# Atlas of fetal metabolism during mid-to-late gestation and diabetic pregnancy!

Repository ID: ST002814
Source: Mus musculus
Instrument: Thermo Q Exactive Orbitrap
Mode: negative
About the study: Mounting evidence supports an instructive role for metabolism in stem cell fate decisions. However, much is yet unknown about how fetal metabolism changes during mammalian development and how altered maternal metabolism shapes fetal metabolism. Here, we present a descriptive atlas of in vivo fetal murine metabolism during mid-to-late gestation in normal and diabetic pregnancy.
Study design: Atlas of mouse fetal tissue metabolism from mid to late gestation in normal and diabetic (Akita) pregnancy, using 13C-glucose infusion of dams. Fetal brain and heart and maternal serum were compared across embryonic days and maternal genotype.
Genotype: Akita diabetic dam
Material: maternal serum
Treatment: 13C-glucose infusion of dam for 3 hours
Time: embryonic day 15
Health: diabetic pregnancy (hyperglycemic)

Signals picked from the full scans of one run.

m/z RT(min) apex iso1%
352.894 20.51 2.1e4 -
125.023 20.51 1.3e4 -
195.950 20.51 1.3e4 -
264.951 20.51 1.2e4 -
118.950 20.57 2.7e4 -
182.998 20.57 2.6e4 -
330.912 20.57 1.0e4 -
376.859 20.62 6.9e4 -
234.956 20.62 1.6e4 -
182.992 20.68 8.2e4 -
185.026 20.68 3.4e4 -
255.918 20.68 3.3e4 -
492.833 20.75 1.8e4 -
166.109 20.75 1.3e4 -
336.867 20.80 7.5e4 -
166.050 20.80 3.1e4 -
552.799 20.80 1.1e4 -
94.969 20.87 2.2e4 -
372.913 20.87 2.0e4 -
430.872 20.87 1.7e4 -
652.757 20.87 1.1e4 -
183.029 20.92 1.1e5 -
176.940 20.92 2.8e4 -
95.016 20.92 1.2e4 -
314.885 20.99 2.0e5 -
156.947 20.99 1.2e4 -
276.900 21.05 3.8e4 -
254.930 21.05 3.5e4 -
254.918 21.10 3.0e5 -
120.971 21.10 2.2e5 -
78.957 21.10 2.1e4 -
377.858 21.10 1.4e4 -
272.929 21.10 1.2e4 -
492.858 21.16 2.0e4 -
300.916 21.16 2.0e4 -
414.882 21.16 1.7e4 -
336.905 21.16 1.1e4 -
196.927 21.16 1.1e4 -
234.925 21.16 1.0e4 -
316.881 21.22 2.0e4 -
96.959 21.22 1.7e4 -
312.902 21.22 1.3e4 -
356.874 21.22 1.1e4 -
482.822 21.22 1.0e4 -
354.877 21.28 1.3e5 -
182.944 21.28 2.2e4 -
436.865 21.28 1.4e4 -
426.854 21.28 1.2e4 -
111.007 21.28 1.1e4 -
212.974 21.28 1.0e4 -
416.831 21.34 1.9e4 -
438.859 21.34 1.5e4 -
454.874 21.34 1.2e4 -
276.943 21.34 1.0e4 -
182.896 21.39 8.4e4 -
182.954 21.39 7.0e4 -
178.974 21.39 3.7e4 -
358.847 21.39 1.0e4 -
94.969 21.46 1.9e4 -
630.776 21.46 1.3e4 -
182.938 21.58 7.7e4 -
185.025 21.58 2.3e4 -
415.843 21.58 1.6e4 -
174.946 21.58 1.4e4 -
243.979 21.63 4.0e4 -
354.902 21.63 2.2e4 -
252.951 21.63 1.3e4 -
154.971 21.69 6.6e4 -
154.946 21.69 4.0e4 -
276.925 21.69 3.5e4 -
526.846 21.69 2.1e4 -
288.069 21.69 1.8e4 -
160.963 21.75 3.7e4 -
173.969 21.75 2.1e4 -
294.923 21.75 1.4e4 -
94.982 21.81 1.8e4 -
121.039 21.81 1.5e4 -
245.976 21.81 1.4e4 -
102.026 21.81 1.2e4 -
183.029 21.87 9.4e4 -
294.910 21.87 6.9e4 -
185.027 21.87 3.1e4 -
184.989 21.87 2.9e4 -
182.894 21.92 3.9e4 -
182.997 21.92 3.2e4 -
256.915 21.92 2.3e4 -
166.060 21.92 1.1e4 -
366.850 21.92 1.1e4 -
172.969 21.98 4.3e5 -
329.923 21.98 5.2e4 -
232.948 21.98 4.4e4 -
330.920 21.98 3.3e4 -
370.892 21.98 2.5e4 -
333.895 21.98 1.8e4 -
94.982 21.98 1.3e4 -
147.028 21.98 1.3e4 -
182.938 22.04 7.3e4 -
198.948 22.04 3.0e4 -
154.958 22.10 1.0e5 -
82.028 22.10 1.2e4 -
332.895 22.16 9.2e4 -
315.884 22.16 3.6e4 -
352.882 22.16 1.2e4 -
286.012 22.16 1.0e4 -
328.924 22.22 3.3e5 -
251.946 22.22 5.3e4 -
292.915 22.22 3.6e4 -
252.943 22.22 3.6e4 -
109.039 22.22 2.7e4 -
106.039 22.22 2.6e4 -
232.936 22.22 2.5e4 -
174.966 22.22 1.6e4 -
296.873 22.22 1.0e4 -
250.947 22.27 4.8e5 -
134.984 22.27 8.9e4 -
176.934 22.27 6.1e4 -
194.963 22.27 3.3e4 -
83.024 22.27 2.0e4 -
447.994 22.27 1.9e4 -
566.838 22.27 1.7e4 -
198.916 22.27 1.5e4 -
95.023 22.27 1.1e4 -
180.951 22.27 1.1e4 -
125.034 22.33 1.8e4 -
448.869 22.39 1.5e4 -
366.046 22.39 1.2e4 -
123.055 22.39 1.2e4 -
97.039 22.44 1.1e4 -
101.059 22.56 3.2e5 -
114.950 22.56 4.5e4 -
184.952 22.56 2.3e4 -
166.956 22.61 1.1e5 -
112.934 22.61 2.1e4 -
136.050 22.61 1.6e4 -
96.987 22.61 1.3e4 -
326.850 22.61 1.1e4 -
122.966 22.67 3.9e5 -
188.938 22.67 3.1e5 3
228.931 22.67 2.1e5 -
184.966 22.67 1.6e5 -
140.977 22.67 1.4e5 -
206.948 22.67 1.2e5 -
162.959 22.67 8.0e4 -
312.010 22.67 7.1e4 -
294.902 22.67 6.4e4 -
179.054 22.67 3.7e4 -
377.981 22.67 3.6e4 -
334.894 22.67 3.2e4 -
272.921 22.67 2.8e4 -
312.913 22.67 2.7e4 -
316.043 22.67 2.1e4 -
394.858 22.67 1.3e4 -
355.999 22.67 1.3e4 -
355.096 22.67 1.2e4 -
400.867 22.67 1.2e4 -
169.085 22.67 1.0e4 -
290.028 22.73 6.7e4 -
272.018 22.73 4.2e4 -
520.806 22.73 2.9e4 -
234.931 22.73 1.9e4 -
514.799 22.73 1.6e4 -
416.842 22.73 1.5e4 -
542.789 22.73 1.1e4 -
300.902 22.73 1.1e4 -
134.971 22.78 6.1e4 -
436.824 22.78 2.8e4 -
498.824 22.78 2.6e4 -
156.954 22.78 2.5e4 -
392.862 22.84 8.1e4 21
414.843 22.84 7.0e4 -
182.946 22.84 3.2e4 -
182.982 22.84 2.2e4 -
547.953 22.84 1.3e4 -
585.938 22.84 1.1e4 -
184.942 22.84 1.0e4 -
525.971 22.90 1.6e4 -
388.890 22.90 1.5e4 -
408.835 22.90 1.4e4 -
432.897 22.90 1.3e4 -
406.901 22.95 2.1e5 19
182.897 22.95 1.1e5 -
94.954 22.95 2.9e4 -
184.952 22.95 2.7e4 -
484.877 22.95 1.7e4 -
94.976 22.95 1.4e4 -
198.966 22.95 1.1e4 -
311.167 23.01 1.7e5 16
325.183 23.01 1.5e5 18
154.946 23.01 8.6e4 -
182.955 23.01 8.4e4 -
173.956 23.01 7.1e4 13
297.152 23.01 6.5e4 -
194.939 23.01 4.7e4 -
174.953 23.01 4.4e4 -
339.198 23.01 3.7e4 26
184.985 23.01 3.3e4 -
496.835 23.01 1.4e4 -
291.199 23.01 1.4e4 -
277.183 23.01 1.4e4 -
308.056 23.01 1.3e4 -
305.214 23.01 1.3e4 -
207.138 23.01 1.3e4 -
510.873 23.01 1.2e4 -
299.258 23.01 1.2e4 -
235.120 23.06 1.1e5 14
232.923 23.06 6.8e4 -
292.191 23.06 6.2e4 19
189.130 23.06 5.5e4 -
221.153 23.06 3.8e4 -
264.159 23.06 2.8e4 -
276.196 23.06 2.6e4 -
490.872 23.06 2.5e4 -
492.870 23.06 1.9e4 -
226.180 23.06 1.9e4 -
148.951 23.06 1.8e4 -
235.133 23.06 1.8e4 -
253.144 23.06 1.6e4 -
488.875 23.06 1.6e4 -
234.149 23.06 1.4e4 -
233.923 23.06 1.4e4 -
207.011 23.06 1.3e4 -
236.164 23.06 1.3e4 -
235.180 23.12 7.7e4 15
247.180 23.12 2.1e4 -
133.064 23.12 1.8e4 -
160.075 23.12 1.7e4 -
278.186 23.12 1.6e4 -
248.164 23.12 1.3e4 -
329.287 23.12 1.1e4 -
219.210 23.12 1.1e4 -
183.030 23.17 8.0e4 -
184.933 23.17 3.9e4 -
248.972 23.17 3.1e4 -
632.170 23.17 3.0e4 39
185.028 23.17 2.7e4 -
95.004 23.17 2.4e4 -
233.190 23.17 2.3e4 -
167.117 23.17 2.0e4 -
310.901 23.17 1.6e4 -
219.139 23.17 1.3e4 -
167.081 23.17 1.1e4 -
182.954 23.23 9.8e4 -
182.955 23.23 8.9e4 -
235.952 23.23 3.9e4 -
184.952 23.23 2.9e4 -
182.926 23.23 1.3e4 -
191.018 23.28 1.9e5 17
96.976 23.28 8.9e4 -
411.088 23.28 5.1e4 -
184.953 23.28 2.7e4 -
120.044 23.28 2.6e4 -
436.855 23.28 1.3e4 -
380.861 23.28 1.2e4 -
182.990 23.35 1.2e5 -
291.082 23.35 5.2e4 -
343.062 23.35 3.6e4 -
315.040 23.35 3.3e4 -
94.989 23.35 3.1e4 -
164.010 23.35 2.5e4 -
329.029 23.35 2.4e4 -
182.971 23.41 8.6e4 -
208.933 23.41 1.7e4 -
313.052 23.41 1.2e4 -
147.028 23.41 1.0e4 -
357.882 23.53 1.2e4 -
182.987 23.59 1.1e5 -
376.889 23.59 1.1e4 -
184.935 23.65 2.3e4 -
166.060 23.65 1.4e4 -
414.874 23.65 1.4e4 -
127.947 23.65 1.3e4 -
182.937 23.71 1.2e5 -
185.025 23.71 3.8e4 -
167.052 23.71 1.4e4 -
94.984 23.77 1.4e4 -
183.030 23.83 6.6e4 -
182.976 23.83 2.9e4 -
184.895 23.83 2.6e4 -
94.955 23.83 1.9e4 -
347.999 23.83 1.7e4 -
182.969 23.89 6.6e4 -
184.931 23.89 4.3e4 -
94.969 23.89 3.1e4 -
184.994 23.89 1.3e4 -
182.898 23.95 9.4e4 -
137.939 23.95 6.4e4 -
347.001 23.95 1.4e4 -
169.085 23.95 1.4e4 -
344.004 24.00 6.2e4 -
171.498 24.00 3.9e4 -
118.956 24.00 1.1e4 -
343.993 24.07 2.1e5 13
182.992 24.07 9.7e4 -
114.935 24.07 4.6e4 -
184.989 24.07 3.0e4 -
166.078 24.07 1.4e4 -
173.495 24.07 1.2e4 -
338.894 24.07 1.1e4 -
95.003 24.13 2.8e4 -
116.933 24.13 2.1e4 -
135.943 24.19 1.5e5 -
341.998 24.19 1.5e4 -
183.028 24.25 1.2e5 -
185.026 24.25 3.9e4 -
182.927 24.25 2.4e4 -
172.996 24.25 1.2e4 -
182.996 24.30 3.9e4 -
166.031 24.30 1.1e4 -
184.987 24.36 4.3e4 -
440.870 24.36 2.2e4 -
184.977 24.36 1.3e4 -
296.876 24.36 1.1e4 -
184.951 24.42 3.0e4 -
439.874 24.42 1.3e4 -
184.943 24.42 1.2e4 -
166.045 24.54 1.4e4 -
184.966 24.60 6.9e4 -
182.970 24.67 8.0e4 -
184.932 24.73 4.2e4 -
94.969 24.73 2.5e4 -
182.935 24.78 1.3e5 -
145.085 24.78 1.0e4 -
94.976 24.84 1.3e4 -
158.910 24.84 1.2e4 -
263.946 24.84 1.2e4 -
424.911 24.84 1.0e4 -
95.004 25.02 2.1e4 -
182.930 25.08 5.5e4 -
199.132 25.08 1.2e4 -
502.844 25.08 1.1e4 -
182.981 25.26 2.5e4 -
169.085 25.26 1.3e4 -
94.969 25.38 2.4e4 -
79.955 25.38 2.1e4 -
137.990 25.44 1.1e4 -
167.052 25.50 2.0e4 -
182.930 25.56 4.6e4 -
94.991 25.56 3.7e4 -
166.031 25.56 2.1e4 -
182.897 25.62 1.2e5 -
184.988 25.62 4.0e4 -
184.893 25.62 4.0e4 -
184.953 25.62 2.5e4 -
166.077 25.62 2.2e4 -
184.966 25.68 7.0e4 -
165.996 25.68 2.0e4 -
271.227 25.68 1.0e4 -
182.937 25.79 1.3e5 -
184.951 25.85 3.2e4 -
169.085 25.85 1.5e4 -
94.976 25.85 1.1e4 -
182.946 25.91 4.0e4 -
184.942 25.91 1.3e4 -
184.891 25.97 3.2e4 -
184.977 25.97 1.1e4 -
183.002 26.03 1.1e4 -
184.994 26.14 1.3e4 -
94.982 26.14 1.2e4 -
95.004 26.14 1.2e4 -
184.986 26.21 3.8e4 -
183.029 26.26 1.3e5 -
184.925 26.26 1.3e4 -
182.936 26.32 1.3e5 -
94.969 26.32 1.8e4 -
184.989 26.38 3.6e4 -
94.991 26.38 3.0e4 -
166.029 26.50 2.6e4 -
182.987 26.55 1.1e5 -
184.933 26.55 4.2e4 -
166.074 26.55 2.0e4 -
182.897 26.61 1.3e5 -
184.893 26.61 4.0e4 -
165.996 26.61 2.8e4 -
166.046 26.61 2.2e4 -
167.052 26.61 2.1e4 -
184.986 26.67 4.4e4 -
182.946 26.73 3.7e4 -
182.981 26.79 3.5e4 -
184.943 26.79 1.1e4 -
183.027 26.85 9.2e4 -
182.979 26.85 3.0e4 -
94.969 26.85 1.5e4 -
185.025 26.90 3.7e4 -
182.937 26.96 1.2e5 -
166.031 26.96 2.4e4 -
169.085 27.02 1.4e4 -
183.030 27.08 1.1e5 -
239.091 27.48 1.0e4 -
183.027 27.54 1.0e5 -
182.895 27.54 9.8e4 -
184.931 27.54 4.0e4 -
182.998 27.54 2.9e4 -
182.925 27.60 1.1e4 -
184.893 27.71 4.1e4 -
